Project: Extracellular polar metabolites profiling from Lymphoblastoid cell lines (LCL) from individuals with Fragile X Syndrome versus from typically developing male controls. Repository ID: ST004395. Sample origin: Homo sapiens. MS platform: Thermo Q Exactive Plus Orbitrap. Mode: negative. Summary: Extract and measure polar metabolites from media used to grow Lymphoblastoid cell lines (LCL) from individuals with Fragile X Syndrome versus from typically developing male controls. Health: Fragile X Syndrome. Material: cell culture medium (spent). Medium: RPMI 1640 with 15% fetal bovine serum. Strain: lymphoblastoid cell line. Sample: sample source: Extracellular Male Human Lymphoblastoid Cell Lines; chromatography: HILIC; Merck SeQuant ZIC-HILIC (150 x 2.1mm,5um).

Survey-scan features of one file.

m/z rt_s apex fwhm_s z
126.030 167 6.9e4 41 -
178.073 167 6.5e4 32 -
94.037 167 6.3e4 129 -
372.063 167 6.1e4 15 -
113.023 167 6.1e4 32 -
124.014 167 6.1e4 31 -
180.041 167 5.7e4 39 -
96.044 167 5.2e4 38 -
188.082 167 4.9e4 16 -
215.104 167 4.6e4 12 -
74.989 168 5.7e4 10 -
194.056 168 5.1e4 23 -
209.045 170 4.9e4 9 -
74.992 170 4.4e4 7 -
91.021 171 3.4e5 34 -
122.966 171 6.6e4 35 -
126.055 171 4.8e4 19 -
192.041 171 4.3e4 12 -
110.999 173 6.7e4 165 -
199.081 173 5.8e4 19 -
131.060 173 5.5e4 13 -
213.089 174 4.4e5 129 -
156.056 174 3.0e5 26 -
174.066 174 2.3e5 29 -
117.020 174 2.2e5 12 -
188.093 174 1.9e5 74 -
230.104 174 1.7e5 3 -
148.062 174 1.6e5 80 -
158.035 174 1.6e5 78 -
227.105 174 1.6e5 3 1
224.094 174 1.3e5 6 1
223.073 174 1.2e5 7 -
218.104 174 1.2e5 29 -
242.105 174 1.2e5 16 -
189.041 174 1.1e5 36 -
187.073 174 1.1e5 35 -
212.057 174 9.9e4 28 -
240.089 174 9.4e4 28 -
190.061 174 8.7e4 26 -
240.100 174 7.9e4 3 -
195.067 174 7.8e4 13 -
215.068 174 7.8e4 29 -
192.077 174 7.7e4 9 -
222.078 174 7.6e4 16 -
207.088 174 7.4e4 20 -
253.121 174 7.3e4 3 -
170.071 174 6.8e4 15 -
151.070 174 6.6e4 32 -
214.109 174 6.6e4 36 -
176.065 174 6.5e4 6 -
296.127 174 6.3e4 4 -
110.071 174 6.3e4 6 -
226.084 174 6.2e4 5 -
149.071 174 5.9e4 64 -
216.052 174 5.6e4 25 -
176.093 174 5.5e4 15 -
242.068 174 5.4e4 6 -
167.045 174 5.3e4 20 -
281.116 174 5.1e4 6 -
271.095 174 5.0e4 35 -
229.073 174 5.0e4 4 -
234.099 174 5.0e4 4 -
109.028 174 4.8e4 9 -
263.105 174 4.8e4 6 -
250.085 174 4.7e4 10 -
245.116 174 4.7e4 4 -
265.084 174 4.6e4 4 -
238.073 174 4.5e4 4 -
244.120 174 4.5e4 4 -
221.068 174 4.4e4 4 -
71.012 176 4.8e4 13 -
115.039 177 2.7e5 26 -
106.043 177 6.0e4 20 -
72.008 177 5.2e4 13 -
92.994 177 4.6e4 13 -
179.988 177 4.5e4 15 -
72.992 179 4.5e4 17 -
117.020 182 1.4e5 7 -
213.185 182 6.8e4 102 -
76.987 182 5.4e4 29 -
123.044 182 5.0e4 10 -
124.059 182 4.8e4 12 -
127.014 182 4.8e4 22 -
93.027 182 4.5e4 12 -
241.072 183 8.1e4 9 -
156.066 183 5.9e4 39 -
263.029 183 5.6e4 22 -
158.126 183 5.3e4 12 -
162.892 183 5.0e4 29 -
96.976 183 4.9e4 25 -
164.115 183 4.5e4 17 -
158.081 184 2.1e5 38 -
80.010 184 6.6e4 42 -
73.016 184 6.6e4 63 -
135.044 184 5.6e4 9 -
132.048 186 1.1e5 16 -
220.065 186 8.0e4 27 -
180.015 186 6.1e4 16 -
114.055 186 5.9e4 63 -
209.045 187 6.0e4 17 -
